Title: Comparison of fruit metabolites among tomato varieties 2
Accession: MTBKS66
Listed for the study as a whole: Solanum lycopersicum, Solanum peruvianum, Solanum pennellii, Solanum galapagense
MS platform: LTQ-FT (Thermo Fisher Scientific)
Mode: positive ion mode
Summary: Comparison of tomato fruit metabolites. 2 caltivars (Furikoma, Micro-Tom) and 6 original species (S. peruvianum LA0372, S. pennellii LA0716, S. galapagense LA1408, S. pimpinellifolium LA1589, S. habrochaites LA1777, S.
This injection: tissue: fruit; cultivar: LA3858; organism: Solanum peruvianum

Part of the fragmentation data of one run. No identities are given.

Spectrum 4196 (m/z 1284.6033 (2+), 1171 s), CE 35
588.488	7
606.323	48
666.344	6
750.399	5
768.478	30
1062.283	9
1092.487	6
1206.588	12
1224.407	100
1266.456	10

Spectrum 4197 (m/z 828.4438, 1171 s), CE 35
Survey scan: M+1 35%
507.227	2
519.228	3
606.254	9
666.386	6
750.354	5
768.311	100
810.430	6

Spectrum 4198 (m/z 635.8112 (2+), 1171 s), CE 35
221.262	9
298.343	11
464.349	10
465.288	39
474.047	9
477.386	10
482.456	9
575.448	100
576.285	9
617.358	30

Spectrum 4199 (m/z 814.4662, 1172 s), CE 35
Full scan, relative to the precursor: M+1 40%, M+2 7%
545.370	2
574.456	7
592.477	7
634.338	4
652.434	3
754.387	100

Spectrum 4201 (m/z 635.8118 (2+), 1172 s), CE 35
415.265	17
422.390	35
423.232	19
464.454	19
465.251	74
473.320	19
574.741	23
575.480	100
603.214	12
617.416	34

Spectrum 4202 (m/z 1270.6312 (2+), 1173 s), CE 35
592.479	5
754.553	4
1030.542	4
1048.517	8
1108.529	3
1210.432	100
1252.645	3

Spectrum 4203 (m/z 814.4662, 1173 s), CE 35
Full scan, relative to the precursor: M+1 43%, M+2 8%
574.434	8
592.426	6
634.258	4
652.421	3
754.390	100

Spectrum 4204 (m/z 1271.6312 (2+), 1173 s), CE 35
592.333	3
593.504	3
755.438	3
1031.554	6
1048.364	3
1049.510	11
1109.562	3
1210.604	27
1211.523	100
1253.599	5

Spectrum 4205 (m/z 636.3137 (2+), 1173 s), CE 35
360.365	20
397.307	17
423.147	35
423.987	18
465.225	26
466.328	30
575.399	32
576.515	100
606.851	19
618.422	84

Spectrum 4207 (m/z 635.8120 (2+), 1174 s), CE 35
324.161	44
397.242	28
464.143	51
465.248	84
474.191	33
482.279	26
505.006	40
575.341	59
617.244	100
618.368	26

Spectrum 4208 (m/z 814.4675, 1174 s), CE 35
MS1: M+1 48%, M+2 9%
545.298	2
574.359	8
592.438	7
634.428	4
652.390	3
754.388	100
796.518	2

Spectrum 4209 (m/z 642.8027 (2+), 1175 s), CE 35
397.106	19
429.290	30
430.305	100
478.209	23
513.207	37
541.886	20
610.173	32
614.029	42
624.252	93
625.273	66

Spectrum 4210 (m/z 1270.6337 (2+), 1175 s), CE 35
592.446	5
754.457	4
1030.478	6
1048.415	10
1090.414	2
1108.487	2
1210.433	100
1252.550	4

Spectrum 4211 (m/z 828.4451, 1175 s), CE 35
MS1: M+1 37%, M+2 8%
507.144	2
519.351	2
606.199	8
666.377	4
750.412	4
768.362	100
810.440	6

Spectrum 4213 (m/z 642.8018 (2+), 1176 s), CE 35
398.208	28
429.391	29
430.287	84
431.194	25
512.904	37
610.206	20
611.310	20
614.307	40
624.192	100
625.375	63

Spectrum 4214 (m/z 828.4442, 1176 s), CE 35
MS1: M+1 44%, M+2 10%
519.293	2
606.302	6
666.386	3
750.367	7
768.364	100
810.414	8

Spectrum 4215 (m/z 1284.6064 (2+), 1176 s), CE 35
588.478	5
606.425	34
666.419	6
768.432	20
828.392	6
1062.442	5
1122.306	4
1206.421	9
1224.399	100
1266.561	11

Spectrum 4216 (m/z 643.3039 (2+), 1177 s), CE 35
413.199	9
431.274	8
478.045	9
588.788	12
599.317	12
607.154	10
615.357	9
625.382	100
779.610	8
831.251	10

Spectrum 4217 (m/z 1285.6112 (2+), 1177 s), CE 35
606.374	36
607.381	19
768.372	24
769.383	13
1122.323	8
1207.461	8
1224.419	72
1225.451	100
1266.512	11
1267.567	15

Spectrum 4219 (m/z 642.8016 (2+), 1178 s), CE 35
195.186	27
429.230	62
430.140	68
450.230	22
480.079	29
511.453	22
513.010	30
614.288	63
624.369	97
625.377	100

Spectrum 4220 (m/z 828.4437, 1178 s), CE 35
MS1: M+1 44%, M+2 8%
507.269	2
519.327	2
606.317	6
666.307	4
721.299	2
750.385	8
768.391	100
810.325	9

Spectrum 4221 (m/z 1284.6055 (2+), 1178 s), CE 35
588.332	6
606.323	30
666.394	5
768.407	22
1062.496	4
1092.510	4
1122.319	4
1206.522	14
1224.401	100
1266.536	13

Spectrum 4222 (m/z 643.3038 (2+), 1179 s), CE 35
431.190	12
450.526	7
481.236	7
520.456	6
561.976	11
597.490	6
625.352	100
633.963	10
728.625	6
739.623	7

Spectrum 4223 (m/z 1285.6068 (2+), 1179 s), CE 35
588.374	10
606.336	46
607.370	22
768.317	26
769.455	16
1122.323	15
1206.499	11
1207.546	11
1224.414	93
1225.503	100

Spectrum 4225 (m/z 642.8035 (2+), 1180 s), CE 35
317.338	20
398.247	20
429.456	48
430.421	100
480.395	33
487.327	28
610.275	51
614.213	51
624.412	45
625.250	32

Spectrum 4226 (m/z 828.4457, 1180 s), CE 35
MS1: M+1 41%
507.174	2
606.271	8
666.390	10
721.265	3
750.388	11
768.342	100
810.404	11

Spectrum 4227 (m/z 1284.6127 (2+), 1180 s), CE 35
588.416	9
606.368	41
768.430	31
828.364	6
1062.431	8
1092.472	6
1122.362	8
1206.475	12
1224.500	100
1266.491	12

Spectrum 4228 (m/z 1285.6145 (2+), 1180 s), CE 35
606.349	53
607.438	22
768.419	34
769.474	21
1062.382	13
1122.373	43
1123.386	19
1224.435	78
1225.467	100
1266.579	17

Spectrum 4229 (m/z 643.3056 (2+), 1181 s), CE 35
232.220	11
370.204	12
431.313	19
437.466	12
452.268	9
478.236	23
515.353	26
613.378	8
620.808	14
625.314	100

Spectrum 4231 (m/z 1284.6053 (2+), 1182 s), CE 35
588.418	12
606.451	51
666.413	11
768.342	35
828.377	8
1062.538	8
1122.504	20
1206.465	10
1224.434	100
1266.513	17

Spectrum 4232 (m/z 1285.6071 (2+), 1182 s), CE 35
606.336	58
607.402	26
768.309	34
769.515	22
1062.419	21
1122.381	100
1123.475	34
1224.428	92
1225.456	91
1267.428	16

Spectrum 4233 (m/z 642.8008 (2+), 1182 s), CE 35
190.262	54
207.201	64
389.561	64
392.227	51
430.517	81
463.284	53
569.445	44
577.372	100
611.415	48
624.205	66

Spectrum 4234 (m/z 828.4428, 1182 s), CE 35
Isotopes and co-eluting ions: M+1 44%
507.341	2
606.342	11
666.255	32
721.341	2
750.449	12
768.415	100
810.431	11

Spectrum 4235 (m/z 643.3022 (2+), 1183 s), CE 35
207.149	60
479.264	47
881.048	100

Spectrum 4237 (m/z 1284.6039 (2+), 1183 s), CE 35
588.350	14
606.342	50
666.322	10
768.445	35
828.314	9
1062.460	16
1122.382	33
1206.447	15
1224.372	100
1266.482	16

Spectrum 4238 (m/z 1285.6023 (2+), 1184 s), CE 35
606.324	40
607.511	10
666.431	9
768.487	20
769.539	10
1062.364	21
1122.396	100
1123.466	26
1224.418	52
1225.458	59

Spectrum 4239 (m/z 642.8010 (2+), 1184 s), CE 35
313.135	29
401.215	100
430.058	54

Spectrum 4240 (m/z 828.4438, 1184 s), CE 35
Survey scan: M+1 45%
519.328	2
606.359	19
666.288	45
721.233	3
750.361	10
768.314	100
810.413	9

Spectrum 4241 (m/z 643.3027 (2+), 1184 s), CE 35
433.286	53
478.388	26
479.224	86
543.986	100
598.988	39
625.323	25

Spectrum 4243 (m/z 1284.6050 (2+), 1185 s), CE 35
588.440	14
606.359	44
666.427	9
768.414	31
828.378	8
1062.396	15
1122.494	37
1206.457	12
1224.417	100
1266.457	16

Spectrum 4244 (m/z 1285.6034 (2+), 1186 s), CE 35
606.324	22
607.383	10
768.408	12
769.459	8
1062.356	20
1063.427	7
1122.392	100
1123.445	30
1224.446	32
1225.547	36

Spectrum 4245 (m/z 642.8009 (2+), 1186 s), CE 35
260.516	54
382.130	55
430.975	88
444.381	75
471.231	100
478.352	59
480.329	95
568.123	40
614.576	42
625.495	67

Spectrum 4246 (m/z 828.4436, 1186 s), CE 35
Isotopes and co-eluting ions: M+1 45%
519.271	3
606.380	25
666.286	63
721.336	2
750.393	9
768.363	100
810.377	10

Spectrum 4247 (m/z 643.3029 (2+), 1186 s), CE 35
408.345	27
416.338	18
424.221	42
442.358	69
448.990	36
484.447	84
616.080	100

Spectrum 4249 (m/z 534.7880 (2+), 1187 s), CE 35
387.237	76
388.106	61
457.313	100
468.852	43
490.330	28
504.632	40
517.038	34
594.437	41
985.517	30
1030.493	32

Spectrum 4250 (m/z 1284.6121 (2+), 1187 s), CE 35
588.392	5
606.389	30
666.400	9
768.428	22
1062.352	10
1122.390	29
1152.509	5
1206.493	11
1224.399	100
1266.547	10

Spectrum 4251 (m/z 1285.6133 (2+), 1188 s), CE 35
606.317	32
607.435	22
768.417	19
769.398	15
1062.374	23
1122.413	100
1123.500	38
1224.464	62
1225.451	100
1267.528	13

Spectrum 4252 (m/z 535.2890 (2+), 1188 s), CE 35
255.263	21
344.991	23
358.239	21
457.453	52
469.028	50
469.819	28
520.262	54
526.674	100
736.394	36
1032.730	25

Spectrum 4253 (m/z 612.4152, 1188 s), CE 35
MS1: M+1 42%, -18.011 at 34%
335.182	11
398.160	63
399.189	15
400.285	13
449.268	22
450.280	16
451.425	31
475.740	14
544.848	32
594.529	100

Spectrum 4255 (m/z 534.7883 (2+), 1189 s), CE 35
387.229	100
457.335	29
468.936	42
498.939	19
516.242	35
520.513	33
525.148	32
594.439	60
1030.322	23
1031.346	17

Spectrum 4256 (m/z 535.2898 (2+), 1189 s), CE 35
363.782	100
457.651	83
468.887	51
498.080	61
520.207	86
520.970	82
659.263	52
736.655	78
943.535	54
1030.551	58

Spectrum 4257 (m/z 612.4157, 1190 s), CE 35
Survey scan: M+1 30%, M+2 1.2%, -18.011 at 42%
398.453	44
449.988	21
451.230	85
501.195	17
544.769	47
563.881	26
572.238	29
581.011	19
582.066	20
594.286	100

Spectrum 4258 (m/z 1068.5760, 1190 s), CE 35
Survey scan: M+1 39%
594.250	3
1032.513	20
1048.398	3
1049.657	12
1050.487	100
1051.440	3

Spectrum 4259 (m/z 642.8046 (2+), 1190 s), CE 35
290.839	15
429.328	32
430.176	100
431.250	19
449.278	42
480.205	19
562.004	22
610.224	18
614.387	18
624.458	64

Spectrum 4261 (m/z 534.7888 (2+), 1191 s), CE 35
387.319	100
421.374	44
457.380	57
468.805	32
516.094	24
517.233	30
520.215	40
574.175	30
736.281	26
1013.654	23

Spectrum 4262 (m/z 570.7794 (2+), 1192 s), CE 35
342.730	13
407.564	10
415.216	17
426.372	14
440.002	10
493.288	10
510.557	19
541.467	100
552.516	49
554.555	34

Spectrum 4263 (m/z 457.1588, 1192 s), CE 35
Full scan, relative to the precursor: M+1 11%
146.986	35
231.053	30
232.998	29
255.270	36
256.198	23
295.154	49
325.035	28
376.922	26
412.381	19
439.226	100

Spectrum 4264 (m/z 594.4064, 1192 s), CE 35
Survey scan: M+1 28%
576.396	100
577.351	3

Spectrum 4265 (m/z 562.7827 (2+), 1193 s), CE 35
255.197	95
256.186	100
273.337	22
274.307	38
381.311	11
382.459	16
435.131	19
436.333	27
533.717	13
544.248	41

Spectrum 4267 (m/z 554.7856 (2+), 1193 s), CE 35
393.280	47
411.311	30
423.348	86
505.775	40
524.574	40
535.997	59
536.686	100
583.386	45
672.895	37
734.067	38

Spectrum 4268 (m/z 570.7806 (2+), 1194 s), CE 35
222.212	14
273.498	26
408.441	31
449.442	10
456.876	11
510.501	12
541.554	100
552.438	58
553.514	21
730.812	12

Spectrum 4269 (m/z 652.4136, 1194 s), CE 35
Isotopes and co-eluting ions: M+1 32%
255.293	2
435.121	2
557.262	5
574.322	48
591.485	15
592.420	24
605.330	15
633.651	14
634.275	100

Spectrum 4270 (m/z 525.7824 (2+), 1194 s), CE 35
218.451	56
277.433	75
346.740	61
379.122	75
419.877	86
444.167	62
457.229	78
481.433	62
507.240	100
517.900	63

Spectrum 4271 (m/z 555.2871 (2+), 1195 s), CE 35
255.482	17
353.421	23
392.876	30
394.434	100
434.825	20
490.889	19
503.245	18
531.434	27
538.058	57
549.141	19

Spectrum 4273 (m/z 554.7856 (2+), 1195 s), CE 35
345.162	64
379.845	67
423.235	94
488.343	100
499.553	70
526.273	51
536.310	84
538.675	83
540.091	52
681.560	49

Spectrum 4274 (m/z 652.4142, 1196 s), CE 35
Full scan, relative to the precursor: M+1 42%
255.254	2
435.142	4
545.266	3
557.252	6
574.335	58
591.261	15
592.326	28
605.237	21
633.623	12
634.325	100

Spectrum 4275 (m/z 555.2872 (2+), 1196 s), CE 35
382.213	15
392.614	23
394.364	100
409.154	13
423.063	31
462.281	14
537.029	31
538.280	62
545.806	33
683.750	15

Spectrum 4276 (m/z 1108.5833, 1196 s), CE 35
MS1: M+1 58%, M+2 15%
1048.405	28
1072.518	3
1090.474	100

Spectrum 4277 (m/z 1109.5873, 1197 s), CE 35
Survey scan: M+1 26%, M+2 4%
443.176	3
1048.442	25
1049.514	28
1072.517	2
1073.470	3
1090.504	62
1091.499	100

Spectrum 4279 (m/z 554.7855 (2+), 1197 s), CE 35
383.126	27
393.376	43
423.158	100
511.332	29
534.954	48
631.810	35
715.044	34
729.372	34
747.194	42
749.173	30

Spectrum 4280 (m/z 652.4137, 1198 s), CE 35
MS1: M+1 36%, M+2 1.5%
435.309	2
545.353	2
557.371	4
563.292	3
574.301	47
591.388	17
592.422	44
605.355	16
634.268	100

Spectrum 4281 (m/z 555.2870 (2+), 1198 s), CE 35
345.210	10
393.105	10
394.393	100
423.190	17
427.149	10
538.152	46
541.268	15
610.506	9
635.585	13
678.911	11

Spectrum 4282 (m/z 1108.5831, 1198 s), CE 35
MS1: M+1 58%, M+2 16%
1047.564	15
1048.463	34
1072.578	2
1090.371	100

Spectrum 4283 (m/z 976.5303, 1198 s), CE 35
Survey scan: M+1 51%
443.176	8
605.346	3
753.308	4
810.374	2
898.567	4
915.342	6
916.508	38
929.036	2
940.421	2
958.449	100

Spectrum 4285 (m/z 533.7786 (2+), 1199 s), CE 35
294.311	25
369.226	37
371.359	41
387.218	100
412.351	17
430.409	16
466.492	38
516.127	38
592.044	18
943.557	26

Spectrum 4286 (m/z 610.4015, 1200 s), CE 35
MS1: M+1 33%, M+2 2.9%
592.413	100

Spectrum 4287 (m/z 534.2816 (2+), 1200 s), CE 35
294.091	27
341.326	16
369.003	64
387.270	100
457.147	19
479.311	24
509.844	17
516.168	19
520.272	16
1039.561	23

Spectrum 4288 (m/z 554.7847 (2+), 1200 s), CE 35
369.552	58
376.640	84
383.335	59
426.213	50
450.362	59
451.864	83
534.169	100
538.099	64
691.607	71
821.893	52

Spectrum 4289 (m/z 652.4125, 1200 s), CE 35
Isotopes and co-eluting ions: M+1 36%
545.230	5
563.420	2
573.768	2
574.385	16
591.400	16
592.420	100
605.231	3
633.537	4
634.354	22

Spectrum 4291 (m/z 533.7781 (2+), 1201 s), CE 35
353.051	54
354.262	37
368.830	57
370.677	43
371.416	33
387.016	100
487.157	38
497.723	45
516.188	48
524.940	91

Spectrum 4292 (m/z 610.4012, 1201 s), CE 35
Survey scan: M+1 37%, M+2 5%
592.386	100

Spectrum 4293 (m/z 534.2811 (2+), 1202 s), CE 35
294.102	36
337.481	21
387.176	100
457.258	56
463.568	21
468.715	50
516.147	29
525.759	34
801.560	53
1030.555	39

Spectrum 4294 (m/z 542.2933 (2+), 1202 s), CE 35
380.426	17
381.369	19
432.321	45
457.358	59
464.451	18
472.137	20
506.468	46
512.065	100
524.218	22
921.206	22

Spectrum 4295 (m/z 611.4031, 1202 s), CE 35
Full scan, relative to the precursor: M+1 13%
303.121	33
464.929	6
592.734	11
593.404	100

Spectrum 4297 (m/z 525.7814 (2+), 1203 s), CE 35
293.507	47
326.813	64
345.433	55
346.315	77
394.261	84
397.815	85
507.056	61
508.190	100
509.516	41
579.173	39

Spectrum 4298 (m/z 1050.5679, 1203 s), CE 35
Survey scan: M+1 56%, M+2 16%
414.370	8
432.343	4
576.452	6
594.347	3
1032.470	100

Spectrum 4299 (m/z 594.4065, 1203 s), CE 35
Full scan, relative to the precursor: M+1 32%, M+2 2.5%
435.283	3
576.420	100
577.233	7

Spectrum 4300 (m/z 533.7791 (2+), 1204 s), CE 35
231.234	24
353.168	57
370.774	49
387.084	42
412.339	100
515.194	60
516.333	19
525.132	16
581.135	18
836.322	25

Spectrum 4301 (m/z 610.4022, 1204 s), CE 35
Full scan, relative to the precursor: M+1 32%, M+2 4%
397.247	4
398.265	6
435.150	2
448.219	3
449.246	6
592.433	100

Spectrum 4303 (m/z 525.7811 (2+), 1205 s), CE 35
184.300	41
328.231	24
345.882	32
363.315	47
372.070	21
394.356	38
433.241	40
460.527	100
507.250	24
507.961	34

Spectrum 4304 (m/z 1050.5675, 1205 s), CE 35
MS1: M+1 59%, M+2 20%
414.371	8
432.426	3
576.391	5
594.396	3
918.482	2
1032.477	100

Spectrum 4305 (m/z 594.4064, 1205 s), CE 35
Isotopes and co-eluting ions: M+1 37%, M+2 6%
435.159	3
576.376	100
577.301	7

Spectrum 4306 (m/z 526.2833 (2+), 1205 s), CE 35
303.310	30
328.081	22
364.162	84
416.260	30
444.413	27
449.041	28
466.732	60
507.219	48
508.286	100
518.020	28

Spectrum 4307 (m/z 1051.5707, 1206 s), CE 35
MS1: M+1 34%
414.398	8
415.450	6
432.278	2
433.325	3
576.418	4
577.391	5
594.298	2
595.262	3
1032.997	53
1033.608	100

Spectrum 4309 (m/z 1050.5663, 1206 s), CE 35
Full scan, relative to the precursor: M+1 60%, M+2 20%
414.395	8
432.316	4
576.391	6
594.497	3
900.545	2
918.390	2
1032.465	100

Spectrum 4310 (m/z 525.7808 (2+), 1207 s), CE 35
185.119	62
252.223	58
278.072	25
319.193	100
320.295	30
434.232	95
453.530	43
482.813	53
548.039	53
741.203	23

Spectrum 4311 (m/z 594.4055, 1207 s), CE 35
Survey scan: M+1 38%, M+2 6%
576.429	100
577.263	6

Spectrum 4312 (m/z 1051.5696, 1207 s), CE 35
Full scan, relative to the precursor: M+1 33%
414.386	6
415.378	4
432.414	2
433.457	2
576.467	2
577.479	4
595.468	3
1032.655	21
1033.519	100

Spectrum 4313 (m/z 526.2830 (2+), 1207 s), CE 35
305.193	48
346.229	24
364.437	100
369.096	21
482.517	22
497.897	66
517.932	52
574.501	40
938.167	19
943.324	19

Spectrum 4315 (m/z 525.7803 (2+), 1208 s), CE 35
250.898	33
363.232	31
364.598	84
391.108	57
451.019	52
484.449	30
498.154	30
507.510	43
583.153	100
1030.330	40
